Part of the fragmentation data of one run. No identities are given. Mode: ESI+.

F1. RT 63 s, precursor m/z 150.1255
(91.053, 126)
(94.072, 106)
(104.009, 157)
(104.050, 119)
(107.077, 205)
(108.942, 134)
(119.071, 159)
(121.079, 152)
(122.097, 131)
(134.095, 610)
(134.947, 78)
(135.105, 999)
(135.829, 89)
(136.105, 157)
(137.052, 53)
(150.129, 68)

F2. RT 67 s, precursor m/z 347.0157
(97.082, 77)
(134.056, 102)
(135.005, 88)
(135.079, 126)
(140.083, 104)
(150.058, 116)
(158.116, 110)
(164.922, 110)
(175.025, 130)
(175.085, 136)
(179.055, 75)
(180.779, 57)
(192.226, 65)
(197.952, 116)
(206.982, 104)
(212.977, 381)
(213.981, 55)
(214.887, 108)
(214.974, 999)
(215.047, 57)
(215.258, 47)
(215.977, 177)
(218.949, 96)
(222.100, 83)
(223.002, 79)
(227.108, 81)
(228.962, 61)
(233.061, 92)
(239.916, 124)
(255.052, 104)
(257.969, 102)
(274.951, 98)
(288.127, 104)
(293.046, 77)
(329.213, 75)
(337.977, 83)

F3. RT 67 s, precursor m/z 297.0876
(102.977, 140)
(115.962, 137)
(119.047, 100)
(122.007, 135)
(125.022, 147)
(129.102, 137)
(132.079, 103)
(136.919, 125)
(145.083, 171)
(149.017, 140)
(150.095, 103)
(156.043, 142)
(160.077, 103)
(161.080, 193)
(170.060, 118)
(176.944, 174)
(178.962, 115)
(180.044, 135)
(182.104, 103)
(182.929, 113)
(186.059, 127)
(194.934, 145)
(199.863, 118)
(200.071, 105)
(201.098, 198)
(202.109, 999)
(203.109, 277)
(207.071, 142)
(216.076, 120)
(217.133, 103)
(218.134, 125)
(227.045, 120)
(238.955, 120)
(261.011, 147)
(271.116, 145)
(282.063, 130)

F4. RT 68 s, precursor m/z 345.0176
(49.990, 135)
(105.068, 137)
(107.054, 158)
(108.998, 118)
(110.039, 52)
(116.993, 93)
(134.054, 153)
(138.039, 102)
(138.974, 102)
(151.121, 91)
(152.954, 83)
(156.004, 100)
(157.934, 158)
(161.045, 106)
(169.016, 112)
(178.020, 54)
(178.097, 95)
(179.993, 126)
(190.909, 77)
(193.118, 124)
(199.062, 81)
(199.163, 58)
(199.987, 97)
(212.976, 686)
(213.082, 83)
(213.989, 116)
(214.974, 999)
(215.208, 87)
(215.980, 124)
(216.018, 102)
(217.107, 141)
(254.153, 141)
(283.152, 60)
(294.882, 95)
(304.018, 126)
(326.111, 87)

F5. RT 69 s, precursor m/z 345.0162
(95.061, 113)
(125.076, 130)
(127.082, 118)
(130.047, 126)
(134.063, 122)
(139.122, 105)
(153.065, 93)
(162.943, 95)
(167.991, 101)
(168.081, 130)
(171.111, 130)
(173.003, 140)
(185.902, 128)
(194.954, 130)
(195.017, 128)
(203.104, 109)
(210.898, 120)
(211.106, 95)
(212.818, 99)
(212.977, 899)
(213.013, 93)
(213.978, 318)
(214.975, 999)
(215.971, 105)
(216.117, 91)
(217.134, 132)
(220.871, 113)
(227.132, 120)
(244.099, 113)
(249.952, 113)
(253.979, 111)
(254.122, 105)
(268.896, 103)
(283.870, 91)
(311.258, 132)
(320.095, 124)

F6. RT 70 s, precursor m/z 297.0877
(101.076, 130)
(101.954, 157)
(111.052, 125)
(111.098, 150)
(120.029, 105)
(120.083, 77)
(129.100, 140)
(138.925, 82)
(139.007, 97)
(146.059, 167)
(160.076, 227)
(170.061, 150)
(170.970, 102)
(174.114, 122)
(175.969, 100)
(175.995, 167)
(182.018, 110)
(185.067, 150)
(187.089, 115)
(187.109, 135)
(188.088, 150)
(202.109, 999)
(203.113, 255)
(204.929, 85)
(205.208, 40)
(210.043, 120)
(210.121, 145)
(212.070, 157)
(217.923, 52)
(220.963, 87)
(226.925, 112)
(233.937, 167)
(271.120, 57)
(272.117, 122)
(280.910, 170)

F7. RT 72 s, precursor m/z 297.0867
(114.061, 67)
(123.012, 92)
(136.050, 81)
(140.017, 87)
(146.058, 111)
(149.063, 87)
(155.038, 101)
(156.977, 83)
(159.067, 95)
(160.082, 67)
(161.075, 77)
(161.131, 87)
(164.026, 87)
(165.070, 64)
(173.084, 77)
(175.096, 72)
(178.930, 99)
(178.959, 81)
(182.881, 65)
(187.089, 78)
(191.036, 70)
(193.101, 80)
(201.105, 99)
(202.108, 999)
(203.111, 138)
(204.113, 72)
(216.003, 78)
(217.130, 101)
(218.140, 83)
(230.038, 81)
(235.122, 70)
(241.896, 86)
(249.935, 71)
(260.886, 72)
(283.062, 80)
(286.120, 87)

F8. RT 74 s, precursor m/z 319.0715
(113.028, 139)
(116.067, 154)
(119.004, 166)
(124.081, 106)
(126.060, 188)
(128.985, 166)
(141.068, 194)
(141.993, 112)
(142.086, 185)
(148.988, 176)
(153.080, 133)
(161.081, 88)
(176.995, 130)
(183.040, 145)
(191.942, 115)
(197.885, 124)
(201.002, 136)
(207.020, 148)
(214.984, 121)
(222.866, 200)
(224.090, 999)
(225.091, 324)
(240.117, 121)
(250.941, 124)
(256.928, 227)
(260.954, 166)
(287.975, 173)
(291.077, 54)
(303.152, 85)

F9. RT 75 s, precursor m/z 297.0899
(95.089, 100)
(102.056, 79)
(108.042, 89)
(108.996, 103)
(119.956, 175)
(120.000, 109)
(140.919, 74)
(142.057, 93)
(143.008, 81)
(144.069, 107)
(145.021, 74)
(146.063, 84)
(147.060, 81)
(159.029, 77)
(160.077, 96)
(164.902, 77)
(170.944, 102)
(174.896, 79)
(177.055, 96)
(187.084, 109)
(194.901, 100)
(196.850, 81)
(200.159, 95)
(201.103, 182)
(201.988, 88)
(202.108, 999)
(202.140, 86)
(203.114, 105)
(205.043, 77)
(217.134, 72)
(218.135, 105)
(223.030, 107)
(238.095, 103)
(238.959, 91)
(264.062, 75)
(264.117, 86)

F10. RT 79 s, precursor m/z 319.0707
(128.947, 115)
(130.081, 121)
(137.054, 133)
(143.043, 133)
(145.016, 150)
(147.981, 87)
(148.990, 130)
(158.926, 115)
(159.031, 127)
(164.019, 144)
(165.145, 150)
(168.900, 124)
(175.030, 84)
(180.114, 136)
(188.134, 101)
(198.928, 115)
(201.117, 144)
(206.047, 98)
(208.957, 179)
(209.060, 150)
(220.966, 153)
(224.091, 999)
(225.089, 217)
(240.037, 98)
(255.227, 130)
(257.895, 104)
(260.067, 95)
(260.957, 144)
(273.060, 124)
(274.051, 159)
(274.908, 104)
(279.996, 136)
(296.045, 153)
(299.135, 90)
(304.855, 107)
(314.829, 139)

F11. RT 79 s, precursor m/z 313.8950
(101.005, 150)
(111.985, 156)
(115.979, 156)
(127.026, 170)
(128.026, 138)
(130.102, 209)
(131.004, 141)
(131.102, 206)
(153.025, 162)
(158.064, 188)
(185.089, 226)
(186.127, 138)
(188.948, 150)
(202.070, 223)
(203.913, 170)
(203.980, 323)
(205.974, 623)
(206.976, 167)
(209.844, 150)
(224.983, 179)
(232.117, 167)
(239.919, 167)
(241.881, 420)
(242.875, 182)
(243.875, 999)
(245.877, 141)
(253.193, 179)
(254.062, 173)
(257.177, 167)
(261.148, 153)
(282.052, 138)
(284.987, 203)
(287.121, 162)
(289.941, 188)
(298.911, 144)
(311.911, 194)

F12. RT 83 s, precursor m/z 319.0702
(93.070, 101)
(110.975, 77)
(112.080, 141)
(136.078, 120)
(138.965, 148)
(139.084, 77)
(142.045, 63)
(145.019, 42)
(145.110, 134)
(148.059, 127)
(180.996, 127)
(182.962, 84)
(185.100, 94)
(186.921, 108)
(187.057, 134)
(197.032, 127)
(212.119, 115)
(214.966, 120)
(224.092, 999)
(224.966, 59)
(225.096, 115)
(227.006, 91)
(230.921, 148)
(231.953, 103)
(232.873, 117)
(235.004, 42)
(239.082, 122)
(239.187, 47)
(240.091, 160)
(246.874, 66)
(248.099, 129)
(255.088, 110)
(269.131, 94)
(270.953, 45)
(277.853, 131)
(279.927, 122)

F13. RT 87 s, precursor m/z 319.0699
(100.994, 102)
(101.954, 102)
(101.972, 75)
(114.054, 80)
(128.103, 85)
(132.105, 101)
(133.967, 99)
(136.066, 95)
(145.953, 101)
(152.952, 90)
(156.982, 99)
(171.015, 102)
(173.124, 84)
(175.007, 80)
(175.945, 80)
(176.027, 75)
(180.938, 97)
(181.085, 82)
(190.039, 80)
(190.102, 109)
(192.889, 68)
(204.015, 70)
(206.928, 75)
(213.987, 107)
(221.893, 89)
(223.063, 109)
(224.090, 999)
(225.098, 234)
(226.096, 82)
(227.105, 136)
(241.906, 97)
(242.092, 70)
(242.197, 90)
(243.105, 85)
(275.989, 99)
(289.139, 106)

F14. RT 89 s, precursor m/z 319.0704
(98.065, 106)
(112.882, 82)
(119.963, 76)
(130.968, 67)
(136.931, 60)
(139.994, 55)
(149.085, 136)
(149.990, 94)
(171.121, 93)
(173.069, 76)
(173.121, 64)
(178.930, 113)
(186.918, 81)
(192.083, 58)
(196.945, 100)
(199.119, 91)
(206.980, 74)
(209.061, 74)
(224.091, 999)
(225.093, 172)
(234.083, 76)
(237.911, 115)
(239.097, 57)
(244.053, 67)
(244.168, 70)
(248.011, 94)
(250.071, 81)
(255.870, 77)
(260.128, 82)
(264.920, 67)
(280.123, 82)
(289.951, 34)
(291.166, 108)
(292.910, 45)
(308.082, 93)

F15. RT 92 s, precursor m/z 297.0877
(114.054, 29)
(119.954, 36)
(124.993, 42)
(132.048, 55)
(133.052, 50)
(142.067, 37)
(142.998, 48)
(146.060, 159)
(146.836, 37)
(156.081, 46)
(159.064, 36)
(160.066, 36)
(161.079, 46)
(172.201, 35)
(173.084, 38)
(178.983, 34)
(179.077, 42)
(183.956, 35)
(184.075, 28)
(185.918, 50)
(187.080, 71)
(190.085, 43)
(194.906, 29)
(194.931, 30)
(197.087, 38)
(200.032, 44)
(201.101, 89)
(202.109, 999)
(202.138, 61)
(203.110, 119)
(204.111, 37)
(217.130, 117)
(237.015, 30)
(241.069, 45)
(278.915, 46)
(282.062, 33)

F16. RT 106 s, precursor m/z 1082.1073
(117.073, 134)
(144.080, 999)
(145.078, 360)
(146.896, 94)
(155.063, 148)
(161.107, 845)
(161.136, 166)
(162.105, 137)
(163.082, 54)
(163.108, 117)
(221.146, 126)
(773.635, 100)
(800.839, 86)
(819.846, 131)
(840.846, 160)
(891.808, 114)
(922.008, 180)
(926.739, 63)
(1058.942, 66)

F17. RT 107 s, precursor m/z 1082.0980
(143.077, 100)
(144.080, 999)
(144.109, 133)
(145.085, 149)
(157.079, 92)
(161.105, 927)
(162.106, 192)
(162.130, 33)
(702.107, 68)
(714.932, 65)
(821.287, 59)
(878.527, 133)
(883.554, 76)
(897.749, 43)
(922.004, 111)
(922.051, 88)

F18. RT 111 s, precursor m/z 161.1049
(91.053, 242)
(98.958, 141)
(98.974, 119)
(101.946, 134)
(102.050, 136)
(115.053, 623)
(115.130, 58)
(116.045, 222)
(116.059, 255)
(116.931, 139)
(117.065, 494)
(118.059, 280)
(118.882, 88)
(126.048, 136)
(127.050, 141)
(128.060, 156)
(129.019, 144)
(129.060, 419)
(136.938, 121)
(142.069, 156)
(143.072, 971)
(144.079, 999)
(145.077, 197)
(146.029, 53)
(155.060, 149)

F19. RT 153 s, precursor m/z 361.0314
(101.949, 66)
(123.072, 75)
(130.049, 59)
(148.006, 74)
(148.075, 177)
(149.075, 58)
(167.154, 61)
(176.981, 60)
(200.007, 66)
(202.891, 64)
(204.963, 58)
(208.911, 59)
(211.974, 54)
(213.968, 78)
(224.850, 52)
(226.993, 863)
(227.992, 67)
(228.991, 999)
(229.991, 185)
(232.048, 56)
(232.075, 54)
(233.067, 66)
(234.946, 60)
(237.080, 68)
(241.049, 54)
(248.005, 71)
(260.967, 63)
(271.004, 65)
(280.880, 57)
(286.852, 58)
(289.132, 59)
(315.981, 54)
(325.189, 82)
(326.087, 67)
(329.091, 63)
(356.921, 51)

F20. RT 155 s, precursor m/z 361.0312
(96.085, 36)
(101.042, 29)
(118.085, 40)
(119.049, 30)
(120.081, 29)
(124.038, 28)
(130.047, 31)
(148.077, 78)
(161.078, 40)
(168.099, 28)
(197.018, 32)
(198.947, 31)
(202.067, 32)
(211.065, 32)
(211.957, 39)
(213.973, 36)
(219.112, 38)
(225.023, 35)
(226.146, 33)
(226.992, 740)
(227.989, 45)
(228.991, 999)
(229.119, 29)
(229.991, 194)
(232.918, 29)
(240.028, 30)
(260.986, 35)
(268.873, 34)
(269.007, 34)
(274.902, 37)
(277.084, 37)
(279.132, 29)
(280.850, 31)
(283.270, 30)
(295.003, 28)
(325.024, 34)

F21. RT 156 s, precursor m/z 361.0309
(96.054, 22)
(99.093, 33)
(101.950, 26)
(103.064, 29)
(110.073, 26)
(112.086, 29)
(114.052, 25)
(120.081, 30)
(122.067, 23)
(127.029, 26)
(129.100, 27)
(139.092, 26)
(148.074, 155)
(149.080, 38)
(154.022, 28)
(155.004, 24)
(156.071, 30)
(167.017, 30)
(168.068, 24)
(188.869, 29)
(204.932, 20)
(211.970, 30)
(226.992, 643)
(227.036, 27)
(227.995, 170)
(228.990, 999)
(229.987, 93)
(264.162, 22)
(270.999, 21)
(271.999, 38)
(301.152, 28)
(316.849, 24)
(323.011, 28)
(325.038, 24)
(335.206, 25)
(361.035, 22)

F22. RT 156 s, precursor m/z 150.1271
(106.070, 237)
(116.935, 117)
(118.926, 120)
(120.080, 286)
(120.837, 141)
(121.084, 157)
(122.016, 191)
(127.918, 117)
(134.095, 692)
(135.103, 999)
(136.104, 304)
(136.913, 55)
(150.127, 209)

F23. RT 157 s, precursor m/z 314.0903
(103.080, 105)
(110.035, 114)
(119.045, 149)
(129.101, 89)
(135.028, 140)
(136.070, 107)
(141.025, 82)
(145.035, 119)
(150.054, 96)
(152.054, 999)
(153.055, 177)
(170.908, 89)
(170.947, 105)
(176.897, 149)
(180.063, 140)
(182.962, 135)
(185.100, 131)
(187.104, 119)
(194.043, 100)
(194.909, 114)
(201.140, 126)
(202.016, 142)
(204.957, 131)
(207.111, 105)
(211.062, 105)
(229.113, 107)
(236.186, 93)
(238.092, 124)
(239.929, 91)
(248.892, 98)
(267.153, 107)
(273.096, 105)
(278.949, 89)
(286.987, 100)
(308.089, 133)
(311.979, 112)

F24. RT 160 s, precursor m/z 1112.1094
(107.943, 57)
(115.062, 71)
(130.000, 45)
(132.082, 59)
(135.005, 53)
(142.062, 50)
(159.091, 999)
(159.126, 103)
(160.047, 32)
(160.093, 156)
(161.089, 58)
(216.076, 58)
(280.023, 39)
(383.137, 75)
(720.221, 37)
(812.024, 27)
(813.822, 41)
(825.943, 31)
(827.362, 32)
(897.034, 68)
(940.641, 53)
(952.280, 66)
(961.397, 63)
(999.614, 31)
(1059.260, 51)

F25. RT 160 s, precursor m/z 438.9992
(102.054, 110)
(110.075, 113)
(114.050, 108)
(127.006, 110)
(128.002, 104)
(148.074, 115)
(162.922, 128)
(187.081, 106)
(198.115, 130)
(209.038, 139)
(221.108, 126)
(226.991, 999)
(228.030, 135)
(228.991, 491)
(229.990, 327)
(233.134, 113)
(248.083, 164)
(249.100, 102)
(250.096, 203)
(253.171, 124)
(268.104, 115)
(268.159, 122)
(278.862, 133)
(283.092, 104)
(286.148, 130)
(293.067, 128)
(298.066, 110)
(330.059, 102)
(335.191, 117)
(339.211, 128)
(340.202, 130)
(376.084, 130)
(383.013, 124)
(408.218, 106)
(412.228, 122)
(424.197, 119)

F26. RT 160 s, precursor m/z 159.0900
(89.038, 65)
(91.053, 155)
(95.120, 109)
(101.950, 160)
(102.012, 39)
(103.057, 131)
(104.050, 106)
(105.072, 87)
(112.994, 177)
(115.055, 595)
(116.048, 99)
(117.056, 956)
(118.066, 169)
(119.067, 143)
(130.064, 999)
(131.070, 230)
(132.016, 128)
(132.076, 210)
(133.079, 80)
(140.051, 339)
(140.956, 145)
(141.053, 126)
(142.062, 138)
(143.069, 123)
(144.078, 126)
(156.962, 126)
(157.067, 121)

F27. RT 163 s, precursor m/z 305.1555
(103.062, 159)
(110.070, 165)
(113.106, 167)
(116.072, 182)
(125.067, 145)
(129.035, 145)
(130.068, 162)
(133.033, 148)
(141.053, 185)
(143.122, 159)
(143.990, 170)
(144.064, 165)
(149.039, 150)
(151.082, 207)
(167.020, 176)
(172.005, 167)
(183.134, 193)
(186.027, 182)
(187.073, 173)
(194.093, 156)
(202.905, 145)
(205.893, 150)
(207.048, 167)
(209.985, 165)
(212.101, 165)
(229.888, 159)
(238.055, 150)
(239.094, 165)
(242.079, 176)
(248.098, 159)
(252.956, 210)
(279.032, 185)
(280.093, 170)
(286.141, 150)
(301.982, 190)
(305.155, 999)

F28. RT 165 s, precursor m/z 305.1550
(91.053, 66)
(111.071, 71)
(114.095, 66)
(116.093, 72)
(117.069, 72)
(120.076, 100)
(122.990, 69)
(123.041, 72)
(127.087, 69)
(129.100, 282)
(130.054, 75)
(130.104, 63)
(133.056, 65)
(136.073, 68)
(140.066, 66)
(142.045, 75)
(143.088, 65)
(148.086, 74)
(167.012, 65)
(174.076, 72)
(177.063, 63)
(193.102, 73)
(197.160, 73)
(200.077, 83)
(212.133, 73)
(215.153, 63)
(218.076, 67)
(220.020, 65)
(223.086, 98)
(228.174, 65)
(229.158, 86)
(232.955, 69)
(250.046, 67)
(278.039, 66)
(297.180, 63)
(305.155, 999)

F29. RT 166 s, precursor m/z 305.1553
(98.976, 54)
(106.070, 54)
(107.047, 54)
(110.071, 60)
(110.098, 59)
(127.033, 65)
(129.104, 64)
(139.035, 63)
(140.091, 57)
(142.946, 55)
(155.076, 61)
(156.074, 108)
(159.116, 54)
(162.006, 62)
(163.087, 74)
(169.133, 74)
(171.069, 62)
(177.108, 64)
(181.090, 53)
(191.068, 55)
(196.064, 65)
(206.092, 53)
(212.052, 60)
(221.124, 55)
(227.099, 58)
(230.078, 54)
(235.162, 62)
(237.932, 60)
(241.961, 55)
(244.130, 55)
(246.059, 55)
(255.113, 66)
(266.087, 53)
(272.130, 59)
(293.087, 57)
(305.156, 999)

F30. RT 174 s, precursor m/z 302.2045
(98.022, 500)
(103.058, 528)
(110.072, 603)
(110.989, 613)
(111.040, 575)
(111.054, 500)
(112.040, 500)
(113.072, 509)
(121.082, 537)
(124.034, 509)
(128.088, 679)
(129.102, 877)
(131.004, 763)
(133.088, 603)
(139.091, 999)
(140.082, 528)
(143.094, 707)
(145.050, 556)
(149.073, 622)
(155.066, 679)
(157.107, 820)
(160.040, 594)
(161.066, 547)
(180.069, 650)
(197.105, 659)
(209.153, 565)
(210.115, 556)
(212.079, 556)
(231.049, 547)
(232.952, 603)
(241.121, 556)
(249.069, 519)
(255.085, 565)
(258.161, 519)
(262.929, 679)
(299.098, 707)

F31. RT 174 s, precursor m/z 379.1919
(98.026, 206)
(110.068, 160)
(111.092, 251)
(115.060, 165)
(128.130, 138)
(130.098, 162)
(136.073, 143)
(150.032, 152)
(154.086, 169)
(160.037, 152)
(167.089, 177)
(168.072, 165)
(181.087, 160)
(183.097, 155)
(187.074, 150)
(207.180, 165)
(224.191, 145)
(228.096, 157)
(245.111, 172)
(250.078, 138)
(255.110, 138)
(264.936, 148)
(270.086, 148)
(271.143, 138)
(279.125, 145)
(280.194, 143)
(294.142, 198)
(304.030, 140)
(305.086, 143)
(310.087, 177)
(311.192, 138)
(313.204, 143)
(316.007, 143)
(353.219, 140)
(360.918, 143)
(379.194, 999)

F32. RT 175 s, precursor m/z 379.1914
(102.062, 206)
(111.094, 188)
(113.075, 240)
(132.107, 181)
(133.033, 227)
(136.073, 320)
(141.099, 230)
(143.121, 184)
(144.067, 178)
(173.125, 206)
(173.156, 172)
(181.109, 191)
(198.995, 191)
(200.136, 212)
(210.072, 188)
(220.085, 221)
(227.085, 203)
(228.168, 178)
(229.121, 203)
(231.096, 200)
(262.928, 175)
(269.053, 218)
(274.107, 200)
(284.031, 184)
(287.136, 194)
(291.149, 200)
(307.077, 206)
(313.151, 252)
(324.106, 200)
(324.131, 184)
(328.088, 181)
(337.175, 237)
(349.088, 246)
(361.179, 175)
(366.421, 224)
(379.195, 999)

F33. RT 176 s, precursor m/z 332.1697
(95.065, 115)
(97.074, 93)
(110.072, 93)
(115.087, 95)
(116.068, 97)
(129.100, 193)
(130.065, 999)
(130.094, 198)
(131.066, 120)
(137.045, 100)
(140.085, 115)
(150.015, 115)
(153.092, 95)
(158.089, 102)
(164.039, 102)
(176.123, 239)
(183.040, 98)
(183.088, 95)
(185.063, 100)
(189.055, 97)
(212.137, 110)
(213.088, 125)
(225.100, 122)
(226.117, 93)
(227.087, 134)
(231.066, 112)
(235.083, 100)
(238.055, 112)
(245.083, 117)
(255.027, 97)
(256.151, 100)
(265.066, 93)
(268.147, 105)
(272.133, 98)
(288.097, 100)
(290.141, 102)

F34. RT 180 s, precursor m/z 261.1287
(97.078, 126)
(99.029, 151)
(103.050, 291)
(103.066, 110)
(107.047, 187)
(110.071, 145)
(111.899, 112)
(112.048, 135)
(116.071, 346)
(120.080, 999)
(121.088, 121)
(124.005, 178)
(129.103, 241)
(133.081, 123)
(139.072, 129)
(142.026, 162)
(143.061, 176)
(146.099, 143)
(161.101, 173)
(164.039, 143)
(166.049, 137)
(174.904, 159)
(187.038, 132)
(191.920, 173)
(195.142, 126)
(202.999, 115)
(205.094, 217)
(210.048, 170)
(214.943, 148)
(216.170, 156)
(218.941, 148)
(219.029, 121)
(234.930, 143)
(235.076, 121)
(242.916, 121)
(256.077, 165)

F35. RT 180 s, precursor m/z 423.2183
(102.056, 175)
(110.068, 198)
(120.080, 233)
(136.074, 411)
(139.047, 184)
(140.109, 169)
(157.047, 172)
(157.097, 172)
(159.090, 184)
(167.058, 192)
(169.099, 181)
(183.109, 178)
(197.156, 166)
(208.011, 175)
(215.144, 291)
(230.102, 189)
(230.162, 178)
(232.111, 186)
(234.107, 207)
(240.021, 186)
(243.124, 192)
(252.102, 207)
(253.130, 169)
(258.033, 175)
(271.126, 169)
(276.061, 178)
(278.118, 215)
(286.221, 166)
(311.118, 198)
(326.111, 175)
(328.704, 178)
(337.172, 175)
(347.060, 172)
(397.071, 186)
(421.157, 178)
(423.221, 999)

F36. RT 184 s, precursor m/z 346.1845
(52.986, 82)
(102.054, 87)
(115.047, 71)
(120.080, 123)
(122.060, 69)
(126.105, 77)
(127.035, 73)
(129.102, 89)
(130.064, 999)
(131.063, 74)
(132.103, 77)
(136.070, 77)
(144.110, 104)
(148.059, 77)
(158.059, 78)
(163.092, 87)
(167.081, 98)
(169.081, 83)
(172.103, 170)
(198.978, 83)
(199.100, 85)
(208.095, 73)
(224.089, 77)
(227.096, 78)
(228.066, 73)
(230.042, 72)
(237.043, 73)
(239.153, 78)
(246.143, 76)
(248.111, 80)
(251.123, 80)
(251.998, 78)
(280.067, 80)
(280.140, 82)
(285.078, 76)
(304.159, 77)

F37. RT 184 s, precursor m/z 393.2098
(114.099, 60)
(120.080, 139)
(123.058, 62)
(127.035, 124)
(141.060, 67)
(156.076, 60)
(166.082, 79)
(183.109, 110)
(186.098, 69)
(194.063, 68)
(198.025, 63)
(199.107, 62)
(201.124, 69)
(202.070, 65)
(210.851, 62)
(226.161, 65)
(235.153, 60)
(236.064, 139)
(244.215, 99)
(249.093, 61)
(259.105, 70)
(264.043, 60)
(271.094, 83)
(272.042, 75)
(272.130, 60)
(284.111, 61)
(286.188, 63)
(290.053, 60)
(290.144, 63)
(296.155, 77)
(328.200, 65)
(350.126, 60)
(355.171, 67)
(376.192, 68)
(378.190, 65)
(393.209, 999)

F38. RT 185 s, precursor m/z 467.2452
(105.064, 146)
(116.073, 180)
(129.104, 278)
(163.123, 178)
(170.063, 151)
(173.129, 183)
(181.090, 148)
(189.112, 191)
(191.083, 148)
(204.064, 159)
(214.109, 167)
(222.112, 185)
(223.069, 154)
(226.128, 164)
(227.123, 143)
(237.083, 154)
(256.131, 199)
(281.103, 148)
(286.882, 159)
(295.108, 156)
(311.838, 148)
(315.124, 204)
(321.039, 159)
(337.652, 156)
(344.001, 159)
(344.091, 159)
(349.080, 162)
(366.874, 154)
(407.147, 143)
(419.680, 172)
(433.147, 143)
(445.704, 164)
(452.195, 159)
(460.258, 159)
(462.241, 170)
(467.248, 999)

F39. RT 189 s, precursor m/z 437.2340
(101.110, 90)
(123.045, 98)
(129.103, 94)
(130.082, 88)
(136.073, 94)
(153.136, 85)
(167.076, 104)
(173.129, 99)
(200.123, 87)
(204.061, 99)
(206.104, 87)
(209.089, 90)
(213.122, 91)
(226.120, 110)
(253.162, 85)
(255.094, 102)
(273.054, 98)
(275.080, 90)
(277.094, 104)
(277.135, 90)
(303.159, 88)
(303.929, 90)
(316.105, 96)
(321.111, 88)
(325.659, 87)
(329.178, 98)
(340.110, 109)
(342.172, 104)
(344.166, 87)
(356.170, 87)
(357.218, 93)
(369.043, 110)
(371.225, 88)
(376.134, 88)
(419.187, 87)
(437.235, 999)

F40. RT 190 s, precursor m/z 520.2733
(110.073, 170)
(120.080, 422)
(127.031, 149)
(129.069, 149)
(129.103, 407)
(143.120, 393)
(171.111, 526)
(173.124, 178)
(184.118, 170)
(187.082, 151)
(190.080, 167)
(193.110, 159)
(196.145, 199)
(203.100, 999)
(207.080, 151)
(217.138, 295)
(219.138, 151)
(247.109, 167)
(256.173, 162)
(263.109, 175)
(282.142, 157)
(313.217, 157)
(321.182, 159)
(340.183, 151)
(350.165, 266)
(368.974, 220)
(373.160, 159)
(377.683, 151)
(387.105, 215)
(389.124, 165)
(392.236, 173)
(397.048, 159)
(425.231, 173)
(438.202, 154)
(453.295, 151)
(512.798, 151)

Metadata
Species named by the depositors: Scleractinia
Instrument: maXis
Preparation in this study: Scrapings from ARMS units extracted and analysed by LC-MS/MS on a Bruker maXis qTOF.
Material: ARMS unit scrapings
Method: maXis qTOF LC-MS
Setting: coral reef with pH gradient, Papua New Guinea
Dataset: Papua New Guinea pH gradient ARMS
Repository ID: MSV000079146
